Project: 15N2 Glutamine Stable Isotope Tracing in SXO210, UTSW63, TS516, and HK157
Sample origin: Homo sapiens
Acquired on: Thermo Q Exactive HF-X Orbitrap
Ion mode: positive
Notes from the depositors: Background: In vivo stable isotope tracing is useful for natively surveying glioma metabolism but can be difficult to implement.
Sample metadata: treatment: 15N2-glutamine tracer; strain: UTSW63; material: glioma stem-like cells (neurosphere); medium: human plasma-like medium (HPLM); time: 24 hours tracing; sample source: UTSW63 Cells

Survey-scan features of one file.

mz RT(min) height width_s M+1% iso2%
300.858 1.08 2.2e5 16 - -
211.168 1.10 4.6e5 10 - -
527.659 1.10 4.4e5 7 118 -
193.158 1.10 3.8e5 11 - -
546.398 1.10 3.1e5 7 - -
228.231 1.10 3.1e5 5 - -
401.261 1.10 2.7e5 18 - -
379.248 1.12 4.4e5 9 - -
540.328 1.12 3.8e5 8 66 -
557.010 1.12 3.4e5 8 - -
702.560 1.12 2.9e5 22 - -
689.452 1.12 2.6e5 5 - -
118.065 1.12 2.3e5 13 - -
782.472 1.12 2.2e5 10 - -
424.361 1.12 1.7e5 8 - -
738.446 1.13 4.4e5 9 51 -
542.335 1.13 4.4e5 7 89 -
357.235 1.13 3.2e5 13 - -
740.461 1.13 2.3e5 7 - -
528.409 1.13 2.0e5 8 - -
423.274 1.13 1.9e5 16 - -
562.342 1.15 4.4e5 11 79 -
377.232 1.15 3.1e5 13 - -
736.430 1.15 2.0e5 13 - -
421.760 1.15 1.4e5 17 - -
502.372 1.15 1.4e5 9 - -
648.377 1.17 4.0e5 21 - -
604.351 1.17 3.5e5 22 - -
760.960 1.17 3.2e5 11 - -
675.540 1.17 3.0e5 14 - -
482.419 1.17 3.0e5 14 - -
452.372 1.17 2.4e5 27 - -
518.316 1.17 2.4e5 10 - -
572.020 1.17 2.0e5 17 - -
496.302 1.17 1.9e5 10 - -
733.618 1.17 1.9e5 19 - -
717.435 1.17 1.6e5 10 - -
368.719 1.17 1.4e5 8 - -
673.409 1.17 1.3e5 7 - -
616.045 1.17 1.1e5 7 - -
652.409 1.19 4.8e5 21 - -
694.921 1.19 3.8e5 14 - -
692.404 1.19 2.9e5 21 - -
424.340 1.19 2.5e5 29 - -
332.278 1.19 2.4e5 22 - -
328.320 1.19 2.3e5 23 - -
74.060 1.19 1.6e5 32 - -
445.287 1.19 1.3e5 7 - -
143.081 1.21 4.0e5 13 - -
251.184 1.21 2.3e5 13 - -
200.164 1.21 1.6e5 10 - -
97.064 1.21 1.6e5 19 - -
565.360 1.23 1.5e5 23 - -
123.080 1.23 1.5e5 17 - -
356.351 1.25 4.2e5 21 - -
237.168 1.25 3.2e5 11 - -
586.206 1.25 2.1e5 6 - -
677.556 1.25 1.5e5 9 - -
286.309 1.25 1.4e5 18 - -
459.278 1.25 9.0e4 13 - -
560.325 1.27 3.1e5 22 - -
455.391 1.27 2.4e5 21 - -
756.588 1.27 2.4e5 21 - -
290.276 1.27 1.9e5 7 - -
625.517 1.27 1.7e5 18 - -
273.261 1.27 1.5e5 15 - -
201.105 1.27 1.2e5 6 - -
216.195 1.29 1.8e5 9 - -
288.289 1.29 1.5e5 26 - -
388.392 1.29 1.3e5 23 - -
181.158 1.29 1.0e5 10 - -
740.519 1.29 9.8e4 24 - -
155.106 1.30 1.9e5 13 - -
415.252 1.30 1.7e5 15 - -
99.091 1.30 1.0e5 5 - -
158.117 1.32 2.0e5 11 - -
472.274 1.32 1.9e5 14 - -
325.247 1.32 1.9e5 17 - -
193.143 1.32 1.5e5 10 - -
163.147 1.32 1.4e5 10 - -
776.555 1.32 1.0e5 10 - -
195.123 1.34 4.7e5 10 - -
842.587 1.34 1.7e5 33 - -
874.782 1.34 1.4e5 9 - -
609.386 1.34 1.3e5 10 - -
74.097 1.34 1.3e5 14 - -
576.504 1.34 1.1e5 11 - -
335.252 1.34 1.0e5 6 - -
649.381 1.34 7.9e4 8 - -
242.247 1.36 3.5e5 26 - -
371.226 1.36 3.3e5 14 - -
763.599 1.36 2.7e5 7 - -
136.086 1.36 1.6e5 8 - -
816.571 1.36 1.2e5 11 - -
840.572 1.36 1.1e5 16 - -
876.798 1.36 1.1e5 14 - -
199.180 1.36 1.1e5 16 - -
316.264 1.36 1.1e5 10 - -
152.106 1.36 1.0e5 6 - -
243.206 1.36 1.0e5 8 - -
72.566 1.36 7.8e4 17 - -
516.299 1.38 2.5e5 19 - -
482.234 1.38 2.5e5 30 - -
272.185 1.38 1.5e5 11 - -
257.221 1.38 1.0e5 9 - -
503.304 1.38 7.4e4 8 - -
124.086 1.40 4.2e5 8 - -
318.299 1.40 2.9e5 37 - -
290.278 1.40 2.0e5 10 - -
259.282 1.40 1.7e5 27 - -
290.176 1.40 1.4e5 26 - -
105.069 1.40 1.4e5 14 - -
799.540 1.40 1.4e5 21 - -
248.058 1.40 7.9e4 9 - -
244.226 1.40 7.9e4 7 - -
399.357 1.42 1.9e5 23 - -
104.107 1.42 1.1e5 17 - -
546.353 1.44 1.7e5 39 - -
114.054 1.44 6.6e4 11 - -
156.138 1.46 3.5e5 14 - -
334.294 1.46 1.2e5 15 - -
346.070 1.46 7.0e4 7 - -
116.070 1.48 2.0e5 9 - -
544.337 1.48 1.6e5 26 - -
256.262 1.48 1.3e5 7 - -
84.080 1.48 1.1e5 29 - -
290.358 1.48 1.1e5 13 - -
483.102 1.48 1.0e5 33 - -
97.076 1.48 8.6e4 11 - -
327.200 1.50 4.7e5 15 - -
532.338 1.50 1.6e5 32 - -
269.266 1.50 1.0e5 16 - -
167.106 1.50 1.0e5 14 - -
136.021 1.50 9.4e4 22 - -
762.524 1.50 7.5e4 7 - -
497.341 1.51 4.3e5 39 - -
372.309 1.51 3.6e5 41 34 -
99.055 1.51 2.3e5 224 - -
781.590 1.51 1.3e5 7 - -
159.112 1.51 1.3e5 10 - -
785.989 1.51 9.7e4 7 - -
506.323 1.51 8.4e4 11 - -
445.238 1.51 7.4e4 10 - -
369.427 1.53 2.1e5 25 - -
261.130 1.53 2.1e5 6 - -
508.338 1.53 1.3e5 34 - -
365.304 1.53 1.1e5 33 - -
562.843 1.53 1.1e5 9 - -
317.242 1.55 2.4e5 17 - -
277.104 1.55 1.8e5 6 - -
113.107 1.55 1.7e5 27 - -
117.102 1.55 1.4e5 22 - -
304.247 1.57 2.0e5 23 - -
254.210 1.57 1.7e5 16 - -
84.044 1.57 1.1e5 8 - -
529.000 1.57 1.0e5 5 - -
96.080 1.57 9.9e4 7 - -
525.372 1.59 1.8e5 43 - -
372.329 1.59 1.6e5 22 - -
272.221 1.59 1.5e5 13 - -
300.289 1.59 1.3e5 42 - -
77.620 1.59 6.9e4 7 - -
520.338 1.61 2.3e5 29 30 -
90.091 1.61 1.7e5 24 - -
79.989 1.61 1.6e5 38 - -
824.554 1.61 1.2e5 27 - -
391.319 1.61 8.3e4 38 - -
518.317 1.61 8.1e4 15 - -
876.797 1.61 7.7e4 9 - -
717.523 1.61 7.3e4 21 - -
371.297 1.61 6.8e4 8 - -
632.567 1.61 6.7e4 17 - -
466.327 1.63 1.5e5 38 - -
199.180 1.63 1.5e5 52 - -
188.128 1.63 6.9e4 14 - -
295.102 1.63 6.5e4 14 - -
217.104 1.65 3.7e5 8 - -
212.148 1.65 3.4e5 7 - -
300.352 1.65 1.8e5 24 - -
340.392 1.65 1.6e5 18 - -
233.078 1.65 1.4e5 8 - -
144.982 1.65 9.8e4 21 - -
275.276 1.67 3.9e5 41 - -
307.110 1.67 1.5e5 9 - -
332.207 1.67 1.5e5 7 - -
133.085 1.67 1.4e5 10 - -
628.881 1.67 1.2e5 7 - -
792.493 1.67 1.1e5 19 - -
814.683 1.67 1.1e5 13 - -
81.044 1.67 1.0e5 8 - -
303.227 1.67 9.6e4 17 - -
758.597 1.67 8.6e4 11 - -
142.116 1.67 8.3e4 17 - -
444.234 1.69 3.8e5 42 - -
98.984 1.69 3.5e5 9 - -
495.326 1.69 2.6e5 37 - -
337.272 1.69 1.3e5 25 - -
528.666 1.69 9.7e4 9 - -
464.311 1.69 6.2e4 8 - -
268.262 1.71 3.0e5 35 - -
504.306 1.71 2.8e5 39 - -
202.143 1.71 2.1e5 7 - -
282.278 1.71 1.4e5 37 - -
352.131 1.71 1.4e5 9 - -
785.487 1.71 1.3e5 17 51 -
241.234 1.71 1.3e5 30 - -
438.296 1.71 1.1e5 30 - -
716.556 1.71 1.1e5 14 - -
284.294 1.71 9.7e4 8 - -
482.358 1.71 7.6e4 19 - -
137.132 1.72 1.1e5 33 - -
107.085 1.72 1.0e5 21 - -
304.271 1.74 1.9e5 26 - -
361.272 1.74 1.6e5 23 - -
562.341 1.74 1.4e5 11 - -
146.081 1.74 7.9e4 7 - -
607.554 1.74 5.2e4 22 - -
370.294 1.76 2.6e5 31 - -
478.291 1.76 1.4e5 19 - -
468.297 1.76 9.7e4 18 - -
288.288 1.76 7.6e4 7 - -
132.065 1.76 7.5e4 18 - -
296.293 1.76 6.3e4 9 - -
502.291 1.78 2.7e5 33 - -
311.256 1.78 2.3e5 18 - -
301.284 1.78 2.0e5 33 - -
305.312 1.78 1.6e5 7 - -
340.292 1.78 1.2e5 37 - -
269.226 1.78 1.0e5 15 - -
423.287 1.78 9.6e4 23 - -
350.216 1.78 9.0e4 6 - -
363.288 1.80 3.0e5 29 - -
309.125 1.80 2.6e5 8 - -
74.097 1.80 1.5e5 8 - -
92.057 1.80 1.0e5 10 - -
230.138 1.80 9.2e4 7 - -
126.091 1.80 7.4e4 7 - -
482.322 1.82 2.3e5 32 - -
144.982 1.82 1.7e5 16 - -
213.240 1.82 1.4e5 18 - -
85.076 1.82 1.1e5 29 - -
87.055 1.82 9.5e4 14 - -
100.075 1.84 4.1e5 8 - -
180.174 1.84 4.0e5 8 - -
208.169 1.84 4.0e5 9 - -
304.395 1.84 3.9e5 14 - -
102.055 1.84 3.2e5 7 - -
173.078 1.84 3.1e5 7 - -
163.147 1.84 3.0e5 7 - -
304.329 1.84 2.0e5 25 - -
147.055 1.84 1.7e5 10 - -
272.321 1.84 1.2e5 37 - -
227.163 1.84 1.0e5 7 - -
138.127 1.84 1.0e5 5 - -
173.132 1.84 1.0e5 18 - -
118.061 1.84 6.5e4 16 - -
208.169 1.86 4.0e5 7 - -
452.275 1.86 3.9e5 22 - -
306.262 1.86 2.6e5 19 - -
468.307 1.86 2.3e5 9 - -
86.060 1.86 1.9e5 10 - -
453.342 1.86 1.8e5 23 - -
124.112 1.86 1.2e5 8 - -
193.054 1.86 1.2e5 8 - -
89.059 1.86 1.2e5 6 - -
181.158 1.86 1.1e5 8 - -
304.333 1.86 9.0e4 10 - -
74.060 1.86 7.0e4 6 - -
304.285 1.88 3.0e5 23 - -
340.258 1.88 2.7e5 21 - -
454.291 1.88 2.4e5 21 - -
488.273 1.88 1.6e5 29 - -
426.260 1.88 1.5e5 19 - -
282.145 1.88 1.3e5 7 - -
341.304 1.88 1.3e5 26 - -
313.272 1.88 1.3e5 18 - -
214.090 1.88 1.2e5 31 - -
130.086 1.88 1.1e5 10 - -
256.262 1.88 1.0e5 15 - -
526.312 1.88 1.0e5 11 - -
304.262 1.88 9.0e4 14 - -
128.106 1.88 7.4e4 17 - -
303.191 1.88 7.1e4 11 - -
304.343 1.88 6.3e4 10 - -
302.305 1.90 1.6e5 7 - -
242.283 1.90 1.2e5 13 - -
285.241 1.90 1.1e5 10 - -
214.035 1.90 1.1e5 13 - -
384.221 1.90 6.9e4 8 - -
312.324 1.91 4.3e5 17 15 -
227.174 1.91 3.7e5 11 - -
202.107 1.91 3.4e5 8 - -
230.174 1.91 3.4e5 5 - -
76.074 1.91 2.0e5 19 - -
187.143 1.91 2.0e5 8 - -
524.296 1.91 1.6e5 24 - -
315.263 1.91 1.3e5 8 - -
305.401 1.91 1.3e5 25 - -
188.091 1.91 1.2e5 40 - -
453.279 1.91 1.1e5 22 - -
364.291 1.91 8.4e4 14 - -
76.325 1.91 6.6e4 9 - -
305.696 1.91 6.5e4 15 - -
76.324 1.91 6.1e4 27 - -
276.267 1.93 2.3e5 11 - -
153.063 1.93 2.3e5 5 - -
346.309 1.93 2.1e5 23 - -
170.117 1.93 2.1e5 6 - -
348.325 1.93 2.0e5 7 - -
342.372 1.93 1.9e5 23 - -
231.169 1.93 1.8e5 5 - -
424.252 1.93 1.5e5 6 - -
150.112 1.93 1.5e5 29 - -
244.226 1.93 1.1e5 21 - -
76.073 1.95 3.0e5 27 - -
228.120 1.95 3.0e5 7 - -
430.387 1.95 2.9e5 15 33 -
318.278 1.95 1.8e5 21 - -
362.252 1.95 1.7e5 7 - -
136.021 1.95 1.7e5 8 - -
216.158 1.95 1.3e5 5 - -
286.309 1.95 1.3e5 5 - -
302.283 1.95 1.3e5 8 - -
246.242 1.95 1.1e5 18 - -
343.375 1.95 8.3e4 10 - -
446.257 1.95 8.2e4 5 - -
300.325 1.95 7.0e4 30 - -
214.252 1.95 6.0e4 13 - -
119.060 1.97 3.4e5 3 - -
224.819 1.97 2.9e5 8 - -
402.356 1.97 2.7e5 14 24 -
304.315 1.97 2.5e5 22 - -
198.148 1.97 2.4e5 6 - -
157.169 1.97 1.8e5 42 - -
326.231 1.97 1.7e5 13 - -
125.071 1.97 1.6e5 8 - -
256.299 1.97 1.6e5 20 - -
299.092 1.97 1.6e5 7 - -
287.232 1.97 1.4e5 13 - -
295.102 1.97 1.2e5 15 - -
401.344 1.97 1.1e5 8 - -
372.346 1.97 1.0e5 6 - -
815.559 1.97 9.6e4 20 - -
164.081 1.97 9.5e4 5 - -
84.080 1.97 6.6e4 12 - -
158.081 1.97 6.3e4 24 - -
97.039 1.99 1.7e5 12 - -
342.372 1.99 1.4e5 6 - -
96.044 1.99 1.3e5 16 - -
261.180 2.01 1.3e5 5 - -
789.542 2.01 1.1e5 8 - -
291.190 2.01 1.1e5 7 - -
828.511 2.01 1.0e5 9 - -
762.524 2.01 9.1e4 9 - -
824.553 2.01 9.0e4 22 - -
780.586 2.01 5.9e4 24 - -
813.541 2.01 5.3e4 9 - -
798.537 2.03 1.7e5 9 52 -
816.569 2.03 7.9e4 19 - -
115.050 2.03 7.1e4 13 - -
240.206 2.03 7.0e4 22 - -
840.571 2.05 1.2e5 18 - -
575.500 2.05 6.9e4 13 - -
222.083 2.05 4.2e4 14 - -
843.591 2.07 8.5e4 21 - -
838.555 2.07 8.2e4 22 - -
258.242 2.07 6.5e4 5 - -
632.566 2.07 4.6e4 10 - -
725.527 2.07 4.5e4 8 - -
208.117 2.09 9.0e4 25 - -
544.335 2.09 3.4e4 7 - -
304.396 2.11 2.4e5 10 - -
84.044 2.11 9.8e4 42 - -
564.504 2.11 6.9e4 20 - -
728.519 2.11 5.7e4 16 - -
124.039 2.11 5.4e4 7 - -
628.880 2.11 4.7e4 7 - -
304.262 2.11 4.7e4 10 - -
256.262 2.11 3.8e4 14 - -
797.621 2.11 3.7e4 16 - -
213.195 2.11 3.4e4 13 - -
741.525 2.11 3.4e4 9 - -
123.030 2.13 1.8e5 14 - -
304.203 2.13 1.5e5 14 - -
486.292 2.13 7.1e4 9 - -
216.978 2.13 6.5e4 107 - -
160.901 2.13 3.8e4 20 - -
430.087 2.15 1.1e5 14 - -
97.076 2.15 9.1e4 29 - -
82.052 2.15 8.2e4 7 - -
742.534 2.15 8.0e4 15 - -
200.968 2.15 6.7e4 5 - -
706.590 2.15 5.8e4 9 - -
663.450 2.15 4.0e4 41 - -
135.101 2.15 3.9e4 38 - -
812.538 2.16 1.2e5 27 - -
146.980 2.16 6.5e4 19 - -
119.089 2.16 5.5e4 29 - -
393.284 2.16 5.5e4 9 - -
262.110 2.16 4.5e4 26 - -
